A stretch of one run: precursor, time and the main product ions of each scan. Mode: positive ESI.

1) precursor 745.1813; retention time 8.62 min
117.0878 10
175.1327 11
233.1745 8
447.2928 8
467.3091 7
622.4189 7
737.5099 10
743.1893 16
743.5291 27
745.1815 100

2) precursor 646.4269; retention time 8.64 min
99.0780 11
157.1241 10
206.1390 9
337.1039 68
338.1122 10
643.4448 10
643.4993 11
643.9500 14
644.4550 28
646.4255 100

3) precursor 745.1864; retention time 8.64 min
99.0787 7
115.0736 6
117.0898 12
337.1056 8
447.2942 8
679.4633 9
737.5000 6
743.1965 17
743.5269 20
745.1810 100

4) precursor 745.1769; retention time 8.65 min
117.0895 9
175.1310 14
186.1224 11
215.1475 8
380.2477 11
505.3371 13
679.4551 12
743.1957 16
743.5251 24
745.1806 100

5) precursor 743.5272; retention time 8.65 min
87.0430 44
99.0789 50
175.1317 69
233.1764 33
305.8741 45
621.4055 40
737.5149 44
740.5758 34
741.5392 44
743.5206 100

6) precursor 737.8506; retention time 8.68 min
87.0433 54
117.0896 100
175.1318 61
233.1718 54
447.2966 51
467.3055 51
505.3332 51
563.3778 48
621.4174 51
735.4548 49

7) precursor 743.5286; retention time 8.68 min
447.2899 23
496.3280 24
505.3338 25
621.4131 27
737.5010 24
740.5762 27
741.5016 25
741.5398 26
741.5759 27
743.5272 100

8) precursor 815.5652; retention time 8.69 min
99.0776 6
117.0891 9
175.1320 15
325.2207 5
505.3270 7
583.4020 6
641.4296 5
813.0847 18
813.5842 27
815.5610 100

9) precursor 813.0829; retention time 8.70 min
87.0446 35
99.0797 37
115.0756 30
117.0906 59
175.1317 71
363.9209 32
438.2841 33
525.8508 31
809.4642 49
813.0846 100

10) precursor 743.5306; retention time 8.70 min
99.0782 80
117.0891 91
447.2991 59
496.8320 61
505.3347 61
621.4218 68
679.4631 69
737.5118 100
741.5766 86
743.5212 91

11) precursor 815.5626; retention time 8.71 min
99.0788 5
117.0900 7
175.1314 5
233.1727 6
273.1874 4
306.2086 4
505.3375 4
813.0832 24
813.5884 20
815.5618 100

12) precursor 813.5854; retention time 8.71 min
99.0775 31
101.0937 33
117.0895 66
175.1315 58
184.0752 33
215.1464 41
233.1757 38
467.8177 25
679.4578 26
813.5883 100

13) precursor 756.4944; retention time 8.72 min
87.0420 25
200.1204 5
229.1324 4
337.1052 100
338.1046 16
441.2952 5
733.4917 5
754.0170 38
754.5175 26
756.4944 99

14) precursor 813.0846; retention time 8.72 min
99.0788 13
117.0901 35
175.1324 19
215.1440 11
233.1716 13
389.2470 13
438.7990 13
447.2976 21
737.5168 11
813.0832 100

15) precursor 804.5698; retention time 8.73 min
87.0437 19
101.0936 19
115.0734 20
117.0896 100
157.1226 19
175.1337 50
186.1192 24
233.1741 48
244.1659 31
291.2162 28

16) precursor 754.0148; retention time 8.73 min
81.0297 13
87.0425 35
337.1041 100
338.1060 28
365.1369 8
441.3015 7
733.9848 6
751.5479 14
752.0356 9
754.0184 49

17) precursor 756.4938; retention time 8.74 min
87.0428 15
200.1226 5
337.1033 43
338.1044 7
441.2981 3
733.4862 7
733.9846 3
754.0143 36
754.5195 26
756.4943 100

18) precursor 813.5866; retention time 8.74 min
117.0887 53
175.1325 44
233.1753 20
291.2166 22
389.2595 18
505.3438 23
621.4171 27
737.4979 20
795.5370 18
813.5914 100

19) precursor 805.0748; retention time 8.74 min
81.0284 25
115.0726 26
117.0891 100
175.1333 97
186.1217 27
215.1454 46
233.1761 52
244.1661 43
273.1805 23
302.2076 28

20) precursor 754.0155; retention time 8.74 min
81.0296 13
87.0424 55
99.0781 10
337.1046 100
338.1113 15
399.2320 11
733.9886 10
751.5312 11
752.0444 12
754.0143 71

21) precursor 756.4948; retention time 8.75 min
87.0421 16
200.1203 3
203.1319 4
337.1040 33
338.1045 5
733.9910 4
753.5595 3
754.0193 27
754.5188 30
756.4934 100

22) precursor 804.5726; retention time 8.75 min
117.0898 100
175.1322 37
186.1256 32
215.1448 28
233.1742 24
244.1654 27
273.1869 25
505.3412 16
621.4176 17
679.4640 17

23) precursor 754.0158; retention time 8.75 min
87.0441 31
99.0789 6
203.1274 9
337.1048 100
338.1015 13
704.4996 7
733.4916 22
751.5319 14
752.0412 16
754.0165 71

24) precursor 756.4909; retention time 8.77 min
87.0424 19
200.1220 4
203.1273 4
337.1040 52
338.1046 7
733.4877 5
733.9901 3
754.0234 27
754.5201 29
756.4955 100

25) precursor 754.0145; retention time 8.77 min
81.0297 7
87.0427 29
117.0912 6
145.0845 7
229.1400 8
337.1048 100
338.1059 22
751.5280 12
752.0496 9
754.0150 61

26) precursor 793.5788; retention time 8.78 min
87.0422 36
101.0945 26
117.0899 100
166.1260 33
175.1321 60
204.1548 25
233.1739 67
262.1968 60
291.2139 40
793.5793 22

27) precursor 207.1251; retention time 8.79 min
83.0588 10
105.0648 2
124.0862 7
125.0702 2
125.0931 3
148.0858 38
149.0982 3
165.1113 86
166.0977 24
207.1229 100

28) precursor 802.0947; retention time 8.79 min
99.0788 31
117.0901 100
175.1321 91
186.1236 77
215.1432 48
233.1752 44
244.1651 61
273.1881 60
447.2911 33
621.4147 30

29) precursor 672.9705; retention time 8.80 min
99.0770 28
157.1210 36
299.2598 43
337.1002 29
357.2768 66
669.4344 59
669.9296 71
670.4411 62
671.4442 38
672.9667 100

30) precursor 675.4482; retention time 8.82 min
157.1199 8
337.1041 54
338.1096 8
365.1362 100
366.1411 16
672.4631 8
672.5145 10
672.9732 22
673.4631 24
675.4473 70

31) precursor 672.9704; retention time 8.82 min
215.1665 39
299.2578 40
365.1365 49
669.4188 63
669.4700 33
669.9349 84
670.4484 90
670.9600 100
671.4532 75
672.9776 81

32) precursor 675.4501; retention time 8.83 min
99.0802 11
157.1256 8
337.1045 43
365.1343 100
366.1389 20
671.4512 7
672.4404 8
672.9681 23
673.4673 43
675.4454 88

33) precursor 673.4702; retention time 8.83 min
337.1007 58
365.1341 90
429.2746 31
669.9413 65
670.4357 33
670.9290 37
670.9785 71
671.4626 35
671.4984 53
673.4719 100

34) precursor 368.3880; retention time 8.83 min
111.0422 4
117.0892 4
140.0585 5
200.2041 4
255.1209 3
364.4070 4
365.8735 4
366.1401 100
366.1931 5
368.3856 60

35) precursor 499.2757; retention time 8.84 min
163.1491 11
166.1322 14
213.1303 11
270.3165 13
457.2662 16
496.2738 11
496.8256 20
497.3704 20
497.4131 12
499.2693 100

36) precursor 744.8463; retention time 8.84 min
87.0421 7
99.0787 6
496.3162 8
563.3796 7
583.3898 6
679.4510 6
737.5098 8
741.5869 12
743.1963 14
744.8458 100

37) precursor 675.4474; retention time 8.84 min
147.1202 3
157.1194 6
337.1055 50
338.1067 4
365.1339 100
366.1424 9
631.4098 3
672.9614 7
673.4696 13
675.4448 37

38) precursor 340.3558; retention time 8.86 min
83.0857 3
97.0971 4
105.0353 4
111.1202 3
123.1210 3
153.0891 3
163.0747 13
338.1052 30
338.3414 7
340.3565 100

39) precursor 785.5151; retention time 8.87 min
87.0427 19
117.0930 3
200.1199 4
229.1423 4
287.1810 3
365.1404 6
762.5130 4
783.0362 35
783.5411 47
785.5177 100

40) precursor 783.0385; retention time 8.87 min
87.0420 66
258.1643 11
365.1359 14
762.5192 24
763.0170 28
763.5211 12
779.0228 18
780.5514 15
781.0637 32
783.0396 100

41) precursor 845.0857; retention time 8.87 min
117.0917 10
175.1319 6
365.1372 10
841.5754 6
842.1096 20
842.2490 5
842.6074 17
843.1114 16
843.5612 9
845.0854 100

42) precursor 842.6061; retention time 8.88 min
175.1326 84
186.1242 30
215.1684 29
244.1665 31
365.1338 62
675.4673 31
839.5801 72
840.6063 55
841.0696 34
842.6001 100

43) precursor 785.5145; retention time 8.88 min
87.0422 12
145.0876 2
229.1410 2
365.1424 2
762.5056 5
763.0206 3
781.5732 2
783.0361 38
783.5399 27
785.5159 100

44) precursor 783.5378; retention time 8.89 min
87.0426 64
261.1703 10
733.4879 11
762.5145 24
763.0119 26
763.5049 12
780.5511 23
781.0607 17
781.5612 12
783.5389 100

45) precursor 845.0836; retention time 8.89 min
117.0875 5
175.1293 5
365.1326 4
389.2489 4
841.5670 6
842.1027 15
842.6121 18
843.1115 8
843.5454 8
845.0869 100

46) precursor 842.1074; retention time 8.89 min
117.0885 27
175.1322 35
233.1770 14
337.1017 21
756.4964 11
795.5398 11
839.6309 15
840.1293 21
840.2572 15
842.1063 100

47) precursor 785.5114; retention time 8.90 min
87.0424 14
200.1196 4
203.1269 5
233.1718 2
365.1362 4
762.5049 5
763.0095 3
783.0395 37
783.5361 30
785.5139 100

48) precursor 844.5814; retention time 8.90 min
117.0889 5
175.1351 7
302.2060 3
840.8907 3
841.2329 3
841.5887 4
841.9196 3
842.0981 17
842.6035 20
844.5828 100

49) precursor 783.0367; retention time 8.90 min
81.0282 9
87.0422 69
229.1381 9
475.2874 9
762.5037 23
763.0258 20
779.5142 16
780.5670 24
781.0611 13
783.0385 100

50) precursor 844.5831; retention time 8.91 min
117.0886 4
175.1328 3
215.1454 2
365.1358 2
621.4218 2
841.2403 2
841.5780 3
842.1044 18
842.6056 26
844.5817 100

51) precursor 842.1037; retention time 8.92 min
117.0897 29
175.1328 20
233.1721 12
389.2450 13
476.3391 12
505.3288 15
737.4981 12
795.5345 14
839.5957 14
842.1098 100

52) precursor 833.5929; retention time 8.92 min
101.0936 31
117.0893 100
175.1315 43
186.1233 42
215.1451 36
233.1722 37
244.1641 35
273.1871 50
291.2180 28
795.5474 28

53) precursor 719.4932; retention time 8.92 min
117.0892 14
175.1308 5
233.1765 6
291.2147 6
293.2076 6
359.2929 6
716.5580 9
717.0074 10
717.5114 17
719.4945 100

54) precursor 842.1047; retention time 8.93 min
117.0892 20
175.1332 15
233.1733 11
244.1691 14
563.3705 8
795.5416 11
833.5907 8
839.6218 9
840.1303 9
842.1027 100

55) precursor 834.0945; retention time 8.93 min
117.0903 100
175.1310 46
186.1239 33
215.1452 32
233.1759 34
244.1664 39
273.1884 33
302.2070 25
505.3373 31
737.5098 23

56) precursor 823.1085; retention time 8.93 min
115.0722 34
117.0889 79
175.1318 100
204.1530 42
233.1754 48
291.2157 35
820.5805 60
820.9230 60
821.2331 46
821.5881 31

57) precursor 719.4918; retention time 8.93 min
108.0828 8
117.0887 14
157.1176 8
175.1333 7
177.1183 6
206.1387 8
716.8127 6
717.0305 19
717.5165 26
719.4951 100

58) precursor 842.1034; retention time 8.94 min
117.0887 32
244.1677 14
273.1881 15
447.2949 19
563.3757 23
621.4221 18
679.4551 14
737.5100 16
840.1310 17
842.1052 100

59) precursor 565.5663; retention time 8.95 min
281.2939 20
282.2788 98
283.2862 10
299.3048 16
309.3232 21
310.3104 83
311.3145 13
327.3348 12
563.3745 11
565.5679 100

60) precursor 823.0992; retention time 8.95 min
87.0424 26
115.0746 30
117.0898 84
175.1307 100
204.1518 32
233.1730 72
291.2131 36
820.5853 23
820.9139 45
821.2515 31

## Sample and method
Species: Homo sapiens
Instrument: maXis
Material: feces
Dataset: Danone fermentation study
Accession: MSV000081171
